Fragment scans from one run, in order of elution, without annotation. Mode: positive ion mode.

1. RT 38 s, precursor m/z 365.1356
M/Z|I(rel)
149.000|8
151.097|7
161.084|6
175.092|7
189.042|7
211.099|8
215.140|6
220.889|6
222.951|6
236.978|6
250.939|7
254.096|6
259.907|7
280.993|6
336.987|6
338.185|6
344.998|6
347.105|6
347.221|7
348.947|12
363.182|6
365.132|100

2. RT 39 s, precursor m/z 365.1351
M/Z|I(rel)
86.103|7
108.043|6
131.081|6
132.046|8
136.078|6
151.086|6
170.091|6
177.087|6
190.081|7
222.057|9
264.004|11
293.891|6
300.910|7
315.025|6
321.175|9
334.980|6
337.007|6
337.200|8
348.965|6
354.165|11
363.223|7
365.140|100

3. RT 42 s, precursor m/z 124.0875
M/Z|I(rel)
106.075|10
108.045|5
124.087|100

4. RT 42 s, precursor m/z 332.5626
M/Z|I(rel)
105.031|5
106.032|7
123.055|17
136.062|12
137.061|3
144.990|3
148.113|3
149.060|100
150.125|4
203.108|4
206.036|5
214.072|3
214.119|3
221.242|4
225.033|3
242.160|4
246.986|3
293.040|4
302.992|4
313.188|3
317.157|4
330.060|4

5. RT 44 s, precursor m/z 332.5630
M/Z|I(rel)
80.047|4
97.031|13
105.033|8
123.055|24
133.083|3
136.012|5
136.061|9
149.061|100
150.063|16
158.014|4
162.054|3
205.076|4
236.963|6
243.022|4
254.965|4
259.863|5
271.917|4
278.959|4
289.032|4
303.047|4
308.961|4
315.131|5

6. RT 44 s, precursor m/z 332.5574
M/Z|I(rel)
105.034|14
111.078|5
115.916|8
119.035|7
120.883|6
123.055|18
123.117|5
124.059|5
136.064|17
149.018|6
149.061|100
150.065|9
162.974|6
174.883|5
194.108|5
201.086|6
208.951|5
227.193|6
262.934|5
282.019|5
303.989|5
324.172|5

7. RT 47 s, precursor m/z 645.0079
M/Z|I(rel)
134.997|44
266.978|38
285.130|48
287.068|41
337.101|53
345.012|36
389.091|34
393.918|38
407.051|48
417.932|34
418.843|36
421.383|39
425.930|31
450.464|45
458.125|31
492.866|38
525.889|31
540.993|41
545.698|47
589.211|45
639.970|33
645.015|100

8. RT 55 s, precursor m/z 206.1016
M/Z|I(rel)
105.034|8
113.097|7
117.056|18
118.067|19
119.072|6
127.039|6
130.068|10
130.126|4
132.075|9
143.076|6
144.080|19
146.060|59
147.059|4
158.994|5
159.092|9
165.032|5
165.115|8
176.035|4
181.954|10
188.026|5
188.070|100
189.076|22

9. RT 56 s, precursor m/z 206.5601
M/Z|I(rel)
84.080|4
85.962|4
105.023|5
105.043|4
108.873|4
118.068|4
131.049|3
132.083|17
142.064|8
144.001|4
144.080|15
145.084|10
146.060|26
147.062|5
148.081|7
150.037|5
156.077|4
159.062|3
160.994|6
170.062|18
188.072|100
189.072|8

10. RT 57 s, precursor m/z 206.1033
M/Z|I(rel)
105.032|4
111.040|3
115.051|3
118.067|21
128.061|5
130.066|3
132.080|8
143.073|8
144.080|9
145.081|3
146.060|46
147.068|6
150.940|3
159.083|5
159.100|3
168.024|4
169.062|7
169.098|3
170.054|3
188.071|100
189.070|5
190.081|3

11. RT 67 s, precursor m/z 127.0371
M/Z|I(rel)
84.960|14
86.964|5
108.047|7
109.026|4
114.028|4
116.964|4
127.038|100

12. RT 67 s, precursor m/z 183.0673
M/Z|I(rel)
100.038|9
100.941|4
113.968|10
123.045|5
124.033|6
131.971|13
136.026|5
136.990|9
137.060|32
138.067|15
139.044|6
141.958|22
148.157|6
159.031|11
159.971|20
165.057|100
165.092|5
166.058|9
168.018|9
174.983|7
179.028|7
183.064|15

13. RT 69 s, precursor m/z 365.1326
M/Z|I(rel)
186.127|90
192.939|58
207.020|65
218.027|50
229.031|50
239.029|70
278.933|50
285.070|45
297.109|68
303.232|40
310.918|40
318.895|62
332.835|40
337.212|100
339.953|53
340.228|53
341.089|73
361.865|43
363.280|53

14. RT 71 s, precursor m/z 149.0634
M/Z|I(rel)
105.035|13
106.040|4
107.023|4
116.041|4
117.056|4
119.052|4
121.967|4
123.044|3
129.952|4
130.049|5
131.084|3
132.004|6
134.034|6
135.051|4
136.929|3
139.986|7
149.061|100

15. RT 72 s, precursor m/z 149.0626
M/Z|I(rel)
78.996|3
84.960|3
100.023|3
104.008|5
105.033|9
108.053|3
118.037|3
122.017|3
127.001|2
130.051|5
130.088|3
149.060|100

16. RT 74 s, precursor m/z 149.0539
M/Z|I(rel)
77.037|30
105.034|100
106.036|37
117.947|28
119.062|38
122.018|33
125.115|53
130.013|42
132.008|40
145.985|38

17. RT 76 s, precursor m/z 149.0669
M/Z|I(rel)
88.943|17
97.992|18
105.033|100
112.992|31
122.018|21
129.995|23
131.048|25
132.003|21
139.013|30

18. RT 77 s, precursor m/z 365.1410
M/Z|I(rel)
154.931|8
163.060|7
223.063|13
227.061|9
232.080|10
233.060|10
235.022|12
237.015|5
243.104|9
261.127|5
263.177|7
265.000|9
296.952|7
310.042|8
317.898|10
326.927|5
339.213|9
340.225|6
340.970|7
365.138|100

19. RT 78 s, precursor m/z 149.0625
M/Z|I(rel)
97.006|5
105.034|50
122.018|4
130.998|5
131.091|6
149.061|100

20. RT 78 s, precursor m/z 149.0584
M/Z|I(rel)
84.907|3
85.075|3
99.003|3
105.034|20
105.960|2
116.967|4
121.068|2
122.021|3
128.982|3
130.081|3
132.002|6
135.009|4
149.059|100

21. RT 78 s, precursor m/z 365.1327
M/Z|I(rel)
95.087|9
136.934|6
149.024|13
189.128|8
208.862|7
224.938|7
233.125|7
235.961|6
247.094|7
251.919|9
261.039|6
264.898|5
267.118|5
268.900|8
273.044|8
286.034|7
302.913|8
306.228|11
316.972|8
335.811|7
363.192|8
365.134|100

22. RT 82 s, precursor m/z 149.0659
M/Z|I(rel)
78.996|12
98.024|12
105.033|100
106.014|11
106.036|26
109.063|14
124.030|22
132.098|18
134.041|25

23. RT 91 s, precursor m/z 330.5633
M/Z|I(rel)
100.075|9
149.059|100
150.069|6
162.002|11
162.057|10
163.055|5
187.144|6
190.044|12
191.027|5
192.037|7
208.067|7
246.008|8
254.032|9
261.032|6
262.919|6
264.019|14
273.030|9
277.032|7
279.107|7
282.029|26
286.033|6
300.036|22

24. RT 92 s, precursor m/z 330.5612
M/Z|I(rel)
105.034|7
106.051|4
112.995|4
149.059|100
162.055|41
174.021|7
190.017|3
203.054|4
208.044|5
228.058|14
230.032|4
238.039|4
256.037|7
264.023|3
264.082|3
281.072|4
282.028|17
283.036|5
296.255|5
300.043|11
303.184|5
304.027|4

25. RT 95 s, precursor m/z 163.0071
M/Z|I(rel)
84.958|18
105.033|25
110.012|16
116.048|47
125.976|24
132.042|29
138.035|24
142.019|24
143.959|17
144.045|100

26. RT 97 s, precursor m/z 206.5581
M/Z|I(rel)
105.037|10
131.031|9
134.061|11
144.048|14
148.988|7
162.028|14
162.057|100
163.047|14
171.041|13
174.971|7
179.003|4
190.053|33

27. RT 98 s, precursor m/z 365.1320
M/Z|I(rel)
82.026|45
143.034|45
170.088|50
191.033|52
202.120|62
215.025|55
227.994|43
246.946|48
251.070|50
256.023|60
264.033|100
271.058|58
282.017|50
290.205|60
301.045|60
314.064|72
325.053|48
328.154|43
354.075|50
359.246|43
360.315|72
363.164|60

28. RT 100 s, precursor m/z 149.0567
M/Z|I(rel)
105.033|100
130.048|80

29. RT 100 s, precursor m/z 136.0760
M/Z|I(rel)
97.008|7
105.035|19
106.035|6
136.078|100

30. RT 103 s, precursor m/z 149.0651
M/Z|I(rel)
84.940|13
105.035|100
126.969|10
130.088|43
132.003|33

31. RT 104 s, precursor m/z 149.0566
M/Z|I(rel)
88.012|7
102.061|5
104.006|14
105.035|28
106.037|9
137.037|7
146.023|5
147.005|7
149.060|100

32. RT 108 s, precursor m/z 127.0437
M/Z|I(rel)
84.047|7
84.961|100
99.043|5
102.971|46
105.021|6
109.025|6
120.980|4

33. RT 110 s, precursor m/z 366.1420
M/Z|I(rel)
134.105|36
135.115|49
152.992|51
167.842|39
170.083|36
170.997|41
177.047|42
183.084|41
188.021|66
189.014|42
199.033|59
210.072|44
222.106|44
254.107|32
263.925|78
285.999|49
301.945|58
312.986|66
318.881|41
321.042|59
354.704|44
366.137|100

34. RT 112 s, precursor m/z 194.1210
M/Z|I(rel)
105.037|9
118.918|8
126.996|6
129.073|8
135.044|17
146.999|8
149.098|8
152.946|8
154.948|8
155.028|12
158.982|8
159.100|10
163.066|10
170.965|10
172.077|7
192.135|6
194.119|100

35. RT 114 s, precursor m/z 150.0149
M/Z|I(rel)
94.885|25
105.017|24
105.034|56
110.006|22
132.098|29
138.053|28
150.015|100

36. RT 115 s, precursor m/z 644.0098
M/Z|I(rel)
83.022|10
180.091|14
185.101|7
314.874|6
337.099|11
350.808|7
354.131|8
366.132|6
376.769|7
402.015|5
409.049|6
443.090|9
443.846|8
463.210|5
486.983|10
489.584|8
509.547|9
533.355|9
541.986|8
556.923|6
558.771|6
644.015|100

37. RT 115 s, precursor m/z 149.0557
M/Z|I(rel)
77.959|6
84.960|4
104.978|3
105.033|21
106.039|4
121.029|5
127.012|5
132.009|4
132.102|3
149.059|100

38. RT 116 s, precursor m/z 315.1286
M/Z|I(rel)
105.034|14
116.073|4
149.060|100
150.066|12
161.133|2
177.018|2
219.019|3
226.940|2
254.066|2
293.949|2
302.017|2

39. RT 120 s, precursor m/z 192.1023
M/Z|I(rel)
121.971|8
123.961|6
132.956|5
137.061|5
163.943|5
165.980|8
167.975|24
177.019|5
179.109|7
180.061|9
183.033|7
192.104|100

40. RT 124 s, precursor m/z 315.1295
M/Z|I(rel)
105.033|17
106.037|6
124.036|3
147.103|2
149.060|100
150.062|11
178.991|2
199.071|3
201.000|3
219.012|2
230.014|2
234.156|3
235.292|3
247.086|3
256.993|3
260.913|3
272.197|4
281.799|2
291.010|3
292.903|4
313.099|3
313.217|4

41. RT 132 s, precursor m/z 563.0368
M/Z|I(rel)
108.046|7
149.062|8
156.012|10
209.968|8
243.899|8
256.042|7
271.033|23
293.015|100
294.020|26
295.039|7
295.119|7
311.028|15
313.017|8
314.181|9
317.994|7
323.944|7
327.006|7
363.017|12
429.901|8
437.475|9
489.454|9
502.013|8

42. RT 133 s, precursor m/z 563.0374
M/Z|I(rel)
149.941|6
195.038|10
222.989|7
239.046|7
271.922|6
291.063|7
293.015|100
294.011|20
295.021|11
311.025|9
311.207|8
326.986|11
337.107|13
345.010|6
376.882|9
380.831|8
398.196|8
405.972|8
431.963|7
477.981|7
490.989|10
542.009|9

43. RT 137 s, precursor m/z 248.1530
M/Z|I(rel)
91.056|6
92.063|6
107.050|6
119.049|25
131.051|8
137.098|6
155.119|42
163.027|6
164.996|7
177.010|7
179.082|7
191.113|6
197.095|10
206.133|7
211.037|6
225.093|100
226.058|15
226.097|9
229.018|6
229.202|24
237.004|6
248.152|45

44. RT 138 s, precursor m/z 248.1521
M/Z|I(rel)
107.045|7
112.112|13
113.068|11
115.103|10
120.058|7
129.137|8
155.119|49
163.045|6
172.145|5
178.079|9
198.097|6
203.221|6
204.997|10
208.997|6
210.955|7
215.003|8
225.092|100
226.097|12
227.151|6
229.202|35
230.203|6
248.155|75

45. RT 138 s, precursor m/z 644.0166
M/Z|I(rel)
164.984|9
227.967|8
291.986|8
341.184|8
359.078|10
370.926|9
455.206|9
467.024|11
473.080|8
474.958|8
485.470|8
486.999|8
496.396|9
506.035|8
509.035|9
513.492|10
522.275|9
540.319|10
581.981|8
629.158|8
640.998|14
644.013|100

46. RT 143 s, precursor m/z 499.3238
M/Z|I(rel)
112.114|9
113.118|10
129.138|25
155.118|11
204.998|10
206.116|31
226.101|17
241.041|14
272.105|11
291.067|9
323.044|9
378.005|11
453.256|11
467.272|22
469.508|9
479.274|15
483.321|20
496.258|13
496.302|91
496.347|15
497.297|64
499.327|100

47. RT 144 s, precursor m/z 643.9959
M/Z|I(rel)
84.047|67
136.073|63
149.061|100
167.027|46
198.031|70
225.000|58
253.076|74
263.025|56
264.064|58
267.984|63
295.952|63
297.994|46
308.990|60
376.982|60
397.129|70
427.027|65
434.039|56
471.994|56
505.027|60
511.020|56
516.524|49
540.987|60

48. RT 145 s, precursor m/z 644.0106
M/Z|I(rel)
83.015|6
217.025|6
254.082|6
329.173|10
337.109|14
345.196|6
379.954|7
383.776|6
411.937|8
453.347|6
461.012|7
470.312|6
482.090|8
484.964|7
503.481|9
554.644|7
566.465|7
581.978|7
625.021|6
641.001|10
641.490|14
644.010|100

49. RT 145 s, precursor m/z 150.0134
M/Z|I(rel)
105.032|39
106.039|16
107.023|19
108.077|12
114.955|12
116.032|17
121.065|100
124.081|13
126.027|16
126.967|27
127.993|17
128.018|11
131.976|11
132.007|33
137.031|21
139.982|9
148.059|18
150.016|11

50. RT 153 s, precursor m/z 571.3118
M/Z|I(rel)
119.074|15
134.097|100
136.079|9
157.093|14
203.109|10
211.898|15
258.192|12
273.158|12
275.082|9
283.183|10
316.951|9
337.110|15
366.155|12
384.005|11
397.221|12
402.242|22
425.214|16
431.267|10
490.262|10
553.307|47
554.307|15
571.311|58

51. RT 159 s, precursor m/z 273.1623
M/Z|I(rel)
128.987|73
129.066|58
132.974|82
147.115|79
171.954|79
195.025|100
200.038|67
230.144|94
232.933|85
239.110|73
246.992|64
252.965|70
263.131|82
266.998|48
271.172|55

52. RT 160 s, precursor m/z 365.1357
M/Z|I(rel)
86.095|10
110.082|6
123.084|14
173.127|10
176.085|8
183.097|8
195.102|12
230.972|6
231.012|13
237.039|10
260.795|6
261.015|11
325.179|8
335.130|9
337.177|8
339.981|10
345.143|8
347.195|9
359.226|8
363.137|9
365.137|100

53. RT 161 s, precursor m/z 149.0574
M/Z|I(rel)
102.016|8
102.057|7
104.053|8
105.033|42
126.028|9
132.931|5
138.911|10
149.061|100

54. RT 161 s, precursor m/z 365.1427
M/Z|I(rel)
97.074|51
100.990|76
164.935|41
167.103|68
199.110|80
219.105|46
245.117|63
252.081|80
265.943|44
268.965|54
281.106|44
297.117|44
303.015|68
306.122|46
316.865|85
330.157|59
337.194|100
339.220|56
348.074|63
360.848|63
361.979|46
363.072|80

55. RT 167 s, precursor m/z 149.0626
M/Z|I(rel)
75.043|4
88.014|5
94.025|7
105.032|17
122.102|4
127.055|6
137.042|8
149.060|100

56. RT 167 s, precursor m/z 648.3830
M/Z|I(rel)
114.132|9
155.076|5
254.900|7
274.250|5
337.051|11
337.103|100
337.195|4
338.105|14
343.233|4
354.090|4
384.842|6
407.061|7
425.406|7
439.196|4
442.984|4
481.712|6
522.111|4
523.339|4
533.041|5
586.975|5
620.052|5
645.011|14

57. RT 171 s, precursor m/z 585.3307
M/Z|I(rel)
134.095|8
148.113|100
149.114|9
187.110|10
254.079|9
267.066|12
268.052|8
319.028|10
334.116|12
337.108|26
425.871|9
426.897|9
447.088|10
456.913|10
457.429|8
470.049|11
476.514|11
499.066|12
501.573|9
541.999|9
555.165|10
585.330|16

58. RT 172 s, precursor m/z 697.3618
M/Z|I(rel)
176.972|7
181.050|7
255.076|12
312.954|8
326.894|7
376.069|9
381.105|7
391.696|8
397.163|7
453.130|7
493.577|10
506.914|11
528.971|8
530.853|7
571.032|10
571.723|15
583.012|8
593.899|8
629.032|7
642.746|9
671.310|8
697.360|100

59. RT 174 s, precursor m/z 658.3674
M/Z|I(rel)
207.102|37
212.978|48
278.946|44
286.997|62
310.179|38
338.115|35
377.752|41
396.367|83
409.114|45
432.910|38
467.922|38
478.125|38
500.425|46
508.481|39
510.167|44
530.620|45
550.486|58
613.287|35
622.030|45
623.274|39
637.039|55
658.372|100

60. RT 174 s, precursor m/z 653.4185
M/Z|I(rel)
85.967|5
133.088|9
203.944|4
209.093|4
221.130|4
227.117|3
278.945|4
291.880|4
303.062|5
336.105|5
337.106|100
338.110|16
381.694|4
387.297|4
436.506|4
445.109|3
461.834|4
504.757|5
507.324|3
554.632|3
635.389|4
636.383|7

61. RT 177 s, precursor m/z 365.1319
M/Z|I(rel)
86.096|5
99.987|6
121.103|5
122.026|8
125.010|5
129.091|5
152.155|5
183.117|6
201.162|5
259.126|5
276.102|5
292.974|5
300.989|5
301.176|8
306.130|6
329.107|5
330.092|5
333.134|5
338.201|5
347.113|5
349.189|6
365.137|100

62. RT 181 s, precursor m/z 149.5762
M/Z|I(rel)
77.038|25
94.067|29
104.916|23
105.033|100
106.036|27
115.997|28
118.922|27
130.027|26
132.006|20

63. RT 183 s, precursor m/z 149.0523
M/Z|I(rel)
98.986|26
105.033|100
112.109|21
121.039|31
121.067|23
130.006|17
130.084|28
131.971|33
135.036|27
137.026|36
138.034|33

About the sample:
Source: Homo sapiens
MS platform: impact
Preparation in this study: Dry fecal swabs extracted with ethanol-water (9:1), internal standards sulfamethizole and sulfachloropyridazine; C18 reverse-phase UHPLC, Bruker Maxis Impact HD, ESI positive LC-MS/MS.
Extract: ethanol-water (9:1)
Clinical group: healthy
Material: feces
Method: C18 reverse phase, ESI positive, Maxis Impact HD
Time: day 24
Title: Malawi Legume Study
